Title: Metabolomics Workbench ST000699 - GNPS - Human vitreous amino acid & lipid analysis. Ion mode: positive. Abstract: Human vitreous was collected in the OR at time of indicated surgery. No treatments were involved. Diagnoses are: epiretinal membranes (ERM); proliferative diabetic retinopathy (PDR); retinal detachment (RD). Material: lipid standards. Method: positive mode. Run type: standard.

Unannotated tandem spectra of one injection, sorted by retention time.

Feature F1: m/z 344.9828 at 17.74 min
104.9928 (238)
138.9673 (21)
180.9787 (72)
181.0150 (142)
199.0249 (100)
225.0085 (35)
240.9247 (20)
243.0167 (24)
262.9812 (1000)
263.0186 (29)
284.9317 (58)
284.9532 (23)
285.0674 (25)
328.0831 (156)
344.9855 (804)

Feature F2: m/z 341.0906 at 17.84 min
91.0567 (47)
152.0644 (66)
158.9040 (50)
164.9538 (86)
165.0696 (86)
166.9532 (65)
220.9397 (69)
229.0410 (64)
229.9222 (40)
239.9134 (47)
258.9380 (98)
265.0579 (45)
273.8951 (88)
281.8949 (69)
282.8953 (82)
283.8972 (129)
313.9401 (144)
341.0947 (1000)

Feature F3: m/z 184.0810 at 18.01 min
82.9989 (1000)
83.9952 (69)
101.0086 (749)
104.1028 (31)
111.0039 (143)
119.0215 (99)
124.0252 (760)
124.9364 (28)
124.9877 (51)
126.0926 (57)
142.0321 (78)
142.0410 (36)
142.9335 (72)
143.0219 (244)
143.0549 (413)
161.0636 (204)
184.0787 (143)

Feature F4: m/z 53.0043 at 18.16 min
52.8454 (12)
53.0071 (1000)

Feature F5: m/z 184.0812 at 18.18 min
82.9989 (1000)
83.0221 (23)
101.0094 (863)
111.0058 (75)
111.0946 (27)
119.0183 (133)
124.0243 (470)
141.9674 (61)
142.0332 (120)
143.0172 (73)
143.0291 (91)
143.0576 (214)
161.0606 (32)
161.0687 (36)

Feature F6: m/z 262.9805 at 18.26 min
82.9982 (153)
98.9763 (135)
101.0082 (594)
104.9942 (434)
119.0167 (94)
143.0162 (298)
143.0287 (231)
143.0546 (231)
161.0285 (218)
161.0415 (115)
161.0656 (120)
162.0411 (66)
180.9775 (197)
203.0375 (178)
203.0773 (233)
203.1116 (202)
221.0841 (115)
262.9802 (1000)

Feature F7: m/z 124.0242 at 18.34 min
53.0430 (45)
64.0188 (323)
64.9281 (1000)
64.9362 (150)
65.0417 (25)
78.0372 (82)
80.0523 (139)
82.9980 (932)
83.0689 (57)
101.0073 (702)
105.9552 (271)
107.0725 (209)
108.0729 (258)
119.0169 (34)
124.0264 (898)

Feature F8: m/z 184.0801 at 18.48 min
83.0020 (476)
84.0036 (146)
101.0098 (1000)
119.0194 (206)
120.0154 (22)
124.0245 (504)
125.0244 (44)
142.0399 (71)
142.0550 (24)
143.0551 (226)
184.0763 (162)
